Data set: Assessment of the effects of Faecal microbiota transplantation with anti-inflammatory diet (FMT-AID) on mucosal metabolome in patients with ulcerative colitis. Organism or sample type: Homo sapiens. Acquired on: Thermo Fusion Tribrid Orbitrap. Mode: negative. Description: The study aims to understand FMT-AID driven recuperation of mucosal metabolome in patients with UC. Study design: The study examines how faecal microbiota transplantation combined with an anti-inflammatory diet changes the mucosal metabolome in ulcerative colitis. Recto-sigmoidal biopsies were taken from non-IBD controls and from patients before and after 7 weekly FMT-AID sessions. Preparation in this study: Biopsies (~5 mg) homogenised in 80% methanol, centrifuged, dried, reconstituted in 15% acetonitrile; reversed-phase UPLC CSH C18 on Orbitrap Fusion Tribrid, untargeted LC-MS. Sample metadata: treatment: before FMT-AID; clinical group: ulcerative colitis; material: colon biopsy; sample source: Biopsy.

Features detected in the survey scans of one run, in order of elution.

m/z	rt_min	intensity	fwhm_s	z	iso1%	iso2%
578.219	11.35	3.0e4	11	-	-	-
437.327	11.35	2.4e4	11	-	-	-
608.252	11.35	1.6e4	9	-	-	-
281.249	11.35	1.4e4	92	-	-	-
119.573	11.35	1.1e4	7	-	-	-
720.498	11.35	6.8e3	11	-	-	-
361.215	11.38	3.6e4	11	-	-	-
328.664	11.38	7.2e3	14	-	-	-
473.283	11.41	9.4e4	105	1	29	-
415.226	11.41	3.9e4	126	-	-	-
616.362	11.41	3.4e4	9	-	-	-
267.144	11.41	3.1e4	132	-	-	-
486.286	11.41	2.7e4	107	-	-	-
328.184	11.41	2.6e4	128	-	-	-
434.304	11.41	1.7e4	9	-	-	-
325.196	11.41	1.7e4	52	-	-	-
450.271	11.41	1.4e4	66	-	-	-
321.244	11.41	1.1e4	21	-	-	-
297.163	11.41	9.9e3	16	-	-	-
445.273	11.41	9.6e3	23	-	-	-
524.336	11.44	8.1e4	9	1	23	-
375.231	11.44	6.4e4	121	1	24	-
751.548	11.44	5.8e4	92	-	-	-
554.479	11.44	3.8e4	36	-	-	-
788.545	11.44	3.7e4	107	1	51	-
762.508	11.44	2.0e4	36	1	52	-
276.172	11.44	1.9e4	132	-	-	-
765.528	11.44	1.9e4	52	-	-	-
303.200	11.44	1.8e4	124	-	-	-
727.548	11.44	1.3e4	80	-	-	-
520.378	11.44	1.3e4	18	-	-	-
776.561	11.44	1.2e4	34	-	-	-
856.608	11.44	1.0e4	34	-	-	-
452.287	11.44	9.6e3	27	-	-	-
793.559	11.44	9.2e3	16	-	-	-
157.087	11.44	8.8e3	23	-	-	-
557.458	11.44	8.8e3	41	-	-	-
389.247	11.44	6.9e3	21	-	-	-
266.151	11.47	8.5e4	142	-	-	-
554.346	11.47	6.9e4	11	1	34	-
401.246	11.47	5.7e4	119	-	-	-
433.273	11.47	1.9e4	107	-	-	-
701.533	11.47	1.5e4	82	-	-	-
311.108	11.47	1.5e4	135	-	-	-
327.291	11.47	1.4e4	7	-	-	-
698.514	11.47	9.3e3	18	-	-	-
180.030	11.47	8.7e3	27	-	-	-
504.271	11.50	6.2e4	11	1	23	-
90.994	11.50	3.7e4	68	-	-	-
249.153	11.50	2.3e4	53	-	-	-
367.231	11.50	2.2e4	103	-	-	-
486.299	11.50	2.0e4	9	-	-	-
536.209	11.50	1.9e4	7	-	-	-
112.051	11.50	1.7e4	268	-	-	-
227.202	11.50	1.5e4	9	-	-	-
325.119	11.50	1.3e4	36	-	-	-
439.226	11.50	1.2e4	105	-	-	-
786.530	11.50	1.0e4	60	-	-	-
353.179	11.50	8.9e3	46	-	-	-
159.030	11.50	8.9e3	21	-	-	-
810.530	11.50	8.6e3	18	-	-	-
485.283	11.53	8.5e4	107	-	-	-
468.310	11.53	3.3e4	11	-	-	-
726.545	11.53	2.8e4	98	-	-	-
740.525	11.53	2.8e4	53	1	49	-
400.343	11.53	2.5e4	7	-	-	-
359.190	11.53	2.1e4	130	-	-	-
401.143	11.53	2.1e4	9	-	-	-
719.535	11.53	8.7e3	34	-	-	-
242.176	11.53	8.5e3	21	-	-	-
249.113	11.53	7.5e3	21	-	-	-
714.509	11.56	2.7e4	50	-	-	-
337.184	11.56	2.1e4	126	-	-	-
311.160	11.56	1.9e4	12	-	-	-
325.173	11.56	1.8e4	123	-	-	-
325.175	11.56	1.6e4	34	-	-	-
277.217	11.56	1.6e4	7	-	-	-
339.188	11.56	8.1e3	50	-	-	-
365.247	11.59	7.9e4	11	-	-	-
526.352	11.59	7.7e4	11	1	27	-
738.509	11.59	4.3e4	46	1	43	-
764.525	11.59	4.0e4	52	-	-	-
700.529	11.59	3.5e4	78	-	-	-
311.158	11.59	2.0e4	34	-	-	-
806.583	11.59	1.9e4	44	-	-	-
138.020	11.59	1.1e4	16	-	-	-
559.305	11.59	1.1e4	36	-	-	-
295.138	11.59	1.0e4	36	-	-	-
777.547	11.59	9.5e3	30	-	-	-
168.030	11.59	9.5e3	66	-	-	-
293.180	11.62	7.2e4	135	1	18	-
294.179	11.62	1.4e4	28	-	-	-
497.272	11.62	1.0e4	46	-	-	-
328.664	11.62	9.6e3	23	-	-	-
339.164	11.62	7.3e3	12	-	-	-
341.196	11.65	6.2e4	126	-	-	-
530.325	11.65	1.0e4	9	-	-	-
279.233	11.65	9.7e3	18	-	-	-
790.597	11.65	8.7e3	28	-	-	-
265.157	11.68	2.1e4	36	-	-	-
